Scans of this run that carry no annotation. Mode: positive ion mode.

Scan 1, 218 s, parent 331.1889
100.112 24
131.085 7
132.102 13
150.119 10
168.138 15
173.030 6
186.148 14
188.053 83
189.057 11
196.133 40
205.080 19
210.151 10
214.144 56
215.145 10
299.234 11
327.227 29
328.231 9
331.188 100

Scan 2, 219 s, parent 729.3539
136.042 16
137.096 18
165.092 66
183.098 21
209.128 29
227.138 14
234.149 71
248.128 27
262.143 48
289.121 27
328.123 12
423.229 29
424.228 13
524.270 12
649.358 57
650.364 17
713.357 34
729.352 100

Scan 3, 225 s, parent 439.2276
109.101 3
119.087 3
179.027 12
180.010 2
197.039 100
198.023 14
198.039 8
199.033 8
200.037 3
207.172 2
215.047 4
223.016 3
241.028 12
292.229 3
421.216 58
422.219 15
423.221 4
439.228 8

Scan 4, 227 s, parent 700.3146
100.112 5
157.101 5
182.080 6
194.161 5
294.244 4
343.123 6
357.205 7
358.200 5
361.245 5
368.291 6
381.137 4
391.244 9
468.242 7
469.245 7
481.377 6
541.223 9
541.312 4
700.313 100

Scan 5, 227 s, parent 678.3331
114.091 12
128.072 12
142.086 32
143.092 8
216.100 15
217.104 5
228.124 45
229.127 13
285.179 6
313.176 100
314.181 19
331.190 11
333.204 16
335.184 9
367.165 6
474.262 53
475.264 19
678.341 8

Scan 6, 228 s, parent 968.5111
150.090 10
189.139 7
215.120 6
216.127 6
217.136 11
244.113 6
245.128 12
265.154 13
266.157 7
378.237 6
422.207 19
423.217 7
485.277 6
678.354 7
928.510 6
949.559 7
952.496 6
968.509 100

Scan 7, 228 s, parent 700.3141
100.111 6
189.101 6
217.126 5
246.157 4
268.116 4
331.200 4
333.203 8
357.202 9
367.167 4
368.287 5
391.241 8
393.182 4
468.251 9
469.247 5
541.226 10
542.225 5
555.238 7
700.313 100

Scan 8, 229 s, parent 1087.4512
480.130 4
543.187 4
551.710 6
552.216 5
552.711 3
657.350 6
684.314 4
703.362 5
1044.425 6
1048.458 6
1068.426 4
1069.443 6
1085.449 100
1087.449 92

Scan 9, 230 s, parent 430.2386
119.085 18
133.066 10
134.092 7
135.080 14
142.107 6
147.121 10
157.092 5
188.101 15
225.121 6
366.238 15
415.209 8
416.202 8
430.239 100

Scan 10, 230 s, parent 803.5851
107.084 20
121.101 13
145.101 13
149.134 15
159.115 17
161.133 13
173.133 24
185.131 14
190.069 17
273.184 20
707.546 16
725.550 18
743.561 18
768.562 15
785.576 14
786.573 18
801.493 19
803.588 100

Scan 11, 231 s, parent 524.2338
136.112 19
142.123 16
163.097 21
170.117 30
181.132 20
224.102 17
242.018 75
244.015 58
250.115 14
264.170 12
268.127 25
365.731 23
374.733 100
375.237 33
388.730 20
419.226 16
437.235 14
524.232 21

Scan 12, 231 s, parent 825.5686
223.143 1
415.213 2
437.194 13
438.197 3
439.201 2
518.257 1
552.231 3
622.251 1
684.462 2
765.548 9
765.613 2
766.557 5
767.547 1
811.465 1
821.477 4
822.469 5
823.472 14
825.568 100

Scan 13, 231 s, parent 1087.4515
209.131 6
415.202 6
552.214 6
552.714 6
631.216 4
673.364 7
1041.428 4
1085.452 82
1087.452 100

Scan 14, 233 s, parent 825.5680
292.187 4
331.140 4
373.252 4
408.249 4
432.219 4
437.196 23
438.187 5
621.276 4
765.545 10
766.547 11
821.468 12
822.461 11
823.475 22
823.572 7
825.569 100

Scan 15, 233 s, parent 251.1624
96.086 2
98.974 3
103.053 3
107.087 4
135.113 4
139.003 4
171.138 4
176.990 3
187.067 4
193.117 4
233.158 3
245.108 3
249.109 3
251.162 100

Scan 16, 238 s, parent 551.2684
121.065 4
134.096 3
135.099 3
143.080 2
149.057 3
158.118 22
159.122 4
174.089 4
186.112 100
187.114 11
202.088 4
263.104 2
310.147 2
347.196 52
348.202 11
353.268 6
366.155 3
367.188 3

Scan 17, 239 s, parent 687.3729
131.094 9
136.072 12
149.099 10
246.139 10
293.150 8
321.142 9
357.197 9
388.146 15
455.151 25
456.154 20
468.366 9
471.147 9
523.289 9
527.207 19
683.446 10
684.458 8
685.346 8
687.373 100

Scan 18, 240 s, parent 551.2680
107.084 2
134.097 5
145.060 2
158.118 24
162.091 6
173.129 2
186.113 100
187.116 13
263.097 3
347.197 60
348.200 17
349.197 4
353.271 4
366.156 3
367.237 2
549.296 3
551.261 5

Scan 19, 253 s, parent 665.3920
134.098 22
137.096 28
152.104 14
165.091 79
166.093 19
183.103 22
225.159 14
230.117 25
234.149 92
243.172 20
262.145 58
263.150 16
264.159 18
423.227 77
424.233 25
441.239 26
522.299 30
665.394 100

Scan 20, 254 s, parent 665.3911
137.096 26
165.091 91
183.102 18
225.159 15
230.116 17
234.149 93
235.152 18
243.169 22
262.144 77
263.145 11
264.160 21
423.227 67
424.229 17
441.238 26
522.297 27
523.299 17
540.304 13
665.392 100

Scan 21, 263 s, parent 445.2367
113.061 8
121.029 6
125.054 5
127.020 7
155.014 12
163.110 8
169.031 8
187.043 100
188.041 6
189.052 6
196.138 6
285.235 5
323.116 7
335.698 10
341.177 38
342.185 9
367.156 5
428.207 13

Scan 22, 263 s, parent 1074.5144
244.134 100
245.137 20
516.219 6
538.199 8
613.266 6
831.388 27
832.396 8
833.400 10
1074.512 10

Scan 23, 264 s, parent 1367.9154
648.440 2
649.439 2
666.448 8
667.451 4
668.459 1
684.462 100
685.464 41
686.466 13
687.465 4

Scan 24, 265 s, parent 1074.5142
209.112 7
242.142 4
243.152 5
244.133 100
245.137 17
246.138 6
339.148 6
383.122 5
613.263 4
831.385 41
832.390 17
833.382 7
1074.516 12

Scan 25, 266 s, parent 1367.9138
648.438 3
649.441 1
666.451 8
667.458 3
668.449 2
684.461 100
685.464 45
686.464 16
686.560 1
687.379 1
687.464 3

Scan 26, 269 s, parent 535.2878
134.099 8
179.137 6
231.103 7
243.206 6
244.134 11
261.225 7
262.219 6
293.135 9
307.187 7
353.264 10
359.686 8
444.268 8
462.256 5
473.210 5
475.090 6
517.295 5
533.233 6
535.287 100

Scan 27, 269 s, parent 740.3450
164.103 3
167.079 2
188.058 3
208.095 4
267.049 2
309.187 2
321.176 5
357.117 4
386.134 6
444.159 4
555.236 10
556.237 3
557.244 3
601.248 4
740.345 100

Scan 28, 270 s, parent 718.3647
140.107 8
168.102 17
169.106 1
186.113 100
187.116 12
268.156 2
297.218 1
325.212 2
353.209 2
514.292 25
515.295 5
516.301 2
556.240 2
557.245 1
714.332 5
715.334 13
716.330 6
718.364 20

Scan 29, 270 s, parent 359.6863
112.111 4
119.073 3
134.097 38
135.098 4
140.107 17
163.108 5
168.102 22
169.105 4
173.030 4
177.107 6
186.113 100
187.116 12
188.053 54
189.057 7
205.080 13
206.083 4
268.154 7
359.686 15

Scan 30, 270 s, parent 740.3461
165.105 4
186.150 4
188.052 6
508.280 7
555.237 9
556.240 4
557.242 5
559.331 6
740.344 100

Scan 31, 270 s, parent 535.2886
134.096 8
147.120 6
209.112 11
231.104 7
242.016 10
244.134 15
261.219 6
293.140 12
305.173 6
307.132 11
355.125 12
383.115 6
398.189 5
434.270 10
462.264 7
481.714 7
533.240 12
535.289 100

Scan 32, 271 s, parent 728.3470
154.124 1
168.100 1
178.122 1
182.080 2
182.118 2
282.084 1
309.180 1
337.189 1
381.202 1
496.279 2
497.277 2
555.245 2
569.258 11
570.260 3
571.257 1
588.275 1
643.353 1
728.347 100

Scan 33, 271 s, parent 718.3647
140.108 6
158.117 4
168.102 17
186.113 100
187.116 11
188.117 2
216.102 2
268.154 4
283.151 2
353.213 6
482.275 3
514.292 38
515.298 15
516.293 2
714.326 5
715.333 13
716.336 7
718.362 23

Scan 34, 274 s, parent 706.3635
114.092 22
128.107 3
142.087 70
143.090 5
156.102 4
172.133 2
182.117 8
216.102 10
217.105 2
256.155 38
257.159 5
341.208 100
342.211 19
343.211 2
502.292 48
503.293 13
504.297 3
706.363 7

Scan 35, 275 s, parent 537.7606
133.100 23
134.095 21
140.105 23
151.149 21
203.061 15
209.110 14
241.134 21
244.133 41
245.135 23
285.216 12
286.222 20
293.138 28
294.144 14
307.131 22
407.194 27
463.270 21
535.288 100
537.753 14

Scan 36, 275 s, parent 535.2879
95.086 29
134.096 58
143.095 19
223.125 25
231.098 26
243.208 51
244.138 25
261.224 23
293.138 17
307.133 25
335.256 33
336.264 29
353.272 25
355.128 34
397.194 26
462.257 25
533.236 36
535.288 100

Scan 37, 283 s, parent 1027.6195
145.102 4
237.226 5
261.219 4
329.271 6
335.263 7
353.269 13
354.264 4
447.292 4
513.303 84
514.306 20
515.309 4
533.243 5
535.294 7
537.304 100
538.305 33
539.310 9
540.302 4
561.300 4

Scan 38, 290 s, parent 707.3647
114.091 16
142.086 57
143.080 6
156.103 9
182.121 11
216.101 20
256.155 34
341.207 100
341.254 11
342.212 19
343.219 5
380.033 6
502.292 59
503.294 25
504.302 5
704.429 12
705.429 11
707.362 7

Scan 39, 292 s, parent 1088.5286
241.130 5
244.133 100
245.134 23
246.142 7
530.232 5
571.341 10
845.289 5
845.402 38
846.404 17
847.409 14
1086.492 6
1088.522 25

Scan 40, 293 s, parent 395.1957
131.049 10
152.105 6
170.120 7
188.048 13
205.082 18
219.098 7
227.177 8
317.210 11
336.182 6
341.213 9
342.211 7
359.220 100
359.290 8
360.223 26
393.188 7
393.258 10
395.195 77

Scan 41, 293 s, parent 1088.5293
223.132 7
224.133 6
241.135 5
244.133 100
245.138 17
246.138 6
262.139 5
572.336 6
712.308 6
845.405 45
846.407 18
847.411 18
848.391 5
1088.522 25

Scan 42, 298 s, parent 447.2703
187.047 11
232.131 4
237.163 6
243.125 4
447.271 100

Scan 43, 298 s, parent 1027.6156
163.147 3
187.145 2
237.221 2
243.210 3
261.221 8
262.221 2
329.269 3
330.270 3
353.267 10
354.273 3
508.343 3
513.303 100
514.306 29
515.307 6
522.289 2
537.303 44
538.306 10
539.317 5

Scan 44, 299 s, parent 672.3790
100.075 7
128.072 10
142.086 7
186.146 5
196.136 4
210.153 4
228.120 7
285.220 6
313.211 12
341.207 35
342.214 11
428.267 4
468.306 100
469.308 27
470.309 3

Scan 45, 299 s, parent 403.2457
138.094 5
168.097 5
401.232 6
403.246 100

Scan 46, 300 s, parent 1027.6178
135.119 4
163.151 3
243.210 4
261.223 5
262.227 2
311.259 6
312.260 2
329.270 5
330.270 3
335.257 4
353.268 8
513.304 100
514.308 30
515.310 5
537.304 36
538.307 18
539.312 4
584.335 3

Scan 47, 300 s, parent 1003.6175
177.162 3
219.207 4
237.222 6
238.223 3
261.226 3
311.259 4
329.267 12
330.273 4
353.266 5
354.275 2
509.354 2
513.305 100
514.306 32
515.305 7
517.406 2

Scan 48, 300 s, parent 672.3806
114.091 15
128.069 11
142.085 10
186.148 5
210.148 10
228.120 5
242.140 6
285.223 5
313.211 16
314.212 5
332.175 4
341.208 26
342.210 12
468.308 100
469.307 39
522.303 7
522.809 4
672.382 3

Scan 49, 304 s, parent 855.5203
342.246 2
406.271 1
428.252 2
450.251 1
514.307 1
515.281 1
521.330 1
525.266 1
526.276 1
634.418 1
641.431 1
694.442 1
783.465 2
784.472 1
825.504 2
837.508 2
838.512 2
855.521 100

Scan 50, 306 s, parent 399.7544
114.128 3
138.091 5
170.117 9
171.118 3
183.185 12
188.053 24
189.056 3
205.079 5
211.180 5
239.175 6
283.206 3
296.296 100
297.298 22
298.304 4
301.212 3
383.236 5
383.741 5
399.753 11

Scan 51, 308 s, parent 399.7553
138.093 7
153.054 3
170.116 9
171.119 4
183.186 11
184.189 4
188.053 33
205.078 7
211.184 4
212.178 3
239.175 9
277.190 4
296.294 100
297.298 28
374.190 4
383.243 4
383.737 4
399.757 9

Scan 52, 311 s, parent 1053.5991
513.306 9
514.306 8
537.303 100
538.307 27
563.318 5
1053.601 28

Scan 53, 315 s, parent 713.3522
168.101 5
182.076 7
209.130 4
315.163 4
370.187 3
386.127 3
421.164 5
541.215 5
555.236 8
560.237 5
563.291 4
565.299 10
566.299 9
711.333 12
713.352 100

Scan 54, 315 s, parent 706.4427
128.104 7
131.049 11
156.098 10
168.101 8
256.159 7
341.205 7
419.235 5
480.285 7
502.292 9
503.297 6
544.784 7
562.298 22
563.297 6
619.413 9
662.454 19
663.454 6
704.440 9
706.442 100

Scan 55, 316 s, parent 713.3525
164.103 6
221.119 4
469.173 4
555.233 6
563.296 5
565.296 10
711.341 13
713.353 100

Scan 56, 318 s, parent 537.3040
107.088 10
263.237 12
264.243 12
287.236 13
337.276 15
338.279 5
355.281 6
356.291 7
537.305 100

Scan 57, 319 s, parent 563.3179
164.109 7
165.111 5
432.234 11
563.320 100

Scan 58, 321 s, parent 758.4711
138.088 7
154.123 27
170.115 5
186.149 13
188.055 25
190.068 5
205.077 6
208.135 8
292.191 17
464.237 7
465.235 7
496.257 7
724.409 27
724.505 6
725.416 18
754.517 13
756.432 41
758.472 100

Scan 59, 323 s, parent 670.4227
100.110 3
114.091 5
142.086 15
199.092 2
242.140 3
243.122 2
285.217 4
313.212 5
314.222 2
332.178 3
341.209 2
355.220 2
419.228 2
443.247 2
468.307 38
469.310 8
667.464 2
670.424 100

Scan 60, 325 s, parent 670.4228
100.114 3
114.091 2
142.087 9
199.092 1
242.140 4
285.215 2
287.146 1
313.213 5
314.213 2
332.180 2
341.209 2
342.194 1
355.226 1
419.227 1
468.307 30
469.307 7
667.471 3
670.422 100

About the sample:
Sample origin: Cyanobacteria
MS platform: maXis
Study: Cyanobacteria Plate 32 33 34
Repository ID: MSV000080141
